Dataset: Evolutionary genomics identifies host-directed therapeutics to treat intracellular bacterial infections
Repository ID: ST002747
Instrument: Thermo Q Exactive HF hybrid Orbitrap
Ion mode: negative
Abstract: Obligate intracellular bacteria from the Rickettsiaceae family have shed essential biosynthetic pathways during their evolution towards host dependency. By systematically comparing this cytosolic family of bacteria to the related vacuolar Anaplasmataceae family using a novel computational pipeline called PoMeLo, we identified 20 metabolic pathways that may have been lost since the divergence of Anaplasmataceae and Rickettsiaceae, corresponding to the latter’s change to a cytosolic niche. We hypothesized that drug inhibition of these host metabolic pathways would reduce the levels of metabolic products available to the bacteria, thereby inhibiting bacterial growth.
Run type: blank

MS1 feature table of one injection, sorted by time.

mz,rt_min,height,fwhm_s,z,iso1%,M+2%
207.0183,2.79,7.1e4,25,-,-,-
163.0056,2.79,5.5e4,7,-,-,-
253.0107,2.79,5.5e4,28,-,-,-
272.9798,2.79,4.7e4,27,-,-,-
194.9886,2.80,2.2e5,124,-,-,-
90.9874,2.80,2.0e5,6,-,-,-
130.0509,2.80,8.1e4,14,-,-,-
290.1103,2.80,6.6e4,20,-,-,-
132.0157,2.82,5.3e5,25,-,-,-
262.0382,2.82,2.9e5,22,-,-,-
263.0344,2.82,2.2e5,23,1,17,-
223.0207,2.82,1.4e5,41,-,-,-
113.0075,2.82,1.2e5,6,-,-,-
306.0453,2.82,1.2e5,13,-,-,-
195.0267,2.82,1.0e5,37,-,-,-
204.9424,2.82,7.4e4,35,-,-,-
238.0376,2.82,5.2e4,27,-,-,-
205.0686,2.82,5.2e4,22,-,-,-
87.0088,2.83,4.4e5,3,-,-,-
134.0142,2.83,3.9e5,32,-,-,-
91.0194,2.83,2.2e5,7,-,-,-
103.0245,2.83,1.8e5,32,-,-,-
305.0484,2.83,9.8e4,20,-,-,-
252.9980,2.83,9.8e4,30,-,-,-
175.0264,2.83,8.2e4,17,-,-,-
131.0194,2.83,8.1e4,20,-,-,-
91.0002,2.83,7.1e4,8,-,-,-
336.9932,2.83,6.6e4,21,-,-,-
150.0233,2.83,6.5e4,41,-,-,-
196.0079,2.83,5.3e4,15,-,-,-
221.0044,2.83,4.6e4,38,-,-,-
112.9810,2.84,5.3e4,20,-,-,-
140.9860,2.84,1.3e5,2,-,-,-
168.0129,2.84,1.1e5,31,-,-,-
291.1027,2.84,6.1e4,12,-,-,-
218.0311,2.85,5.2e5,22,1,14,52
150.0263,2.85,4.9e5,28,-,-,-
158.0121,2.85,4.4e5,25,-,-,-
87.0088,2.85,4.0e5,3,-,-,-
219.0275,2.85,3.7e5,22,-,-,-
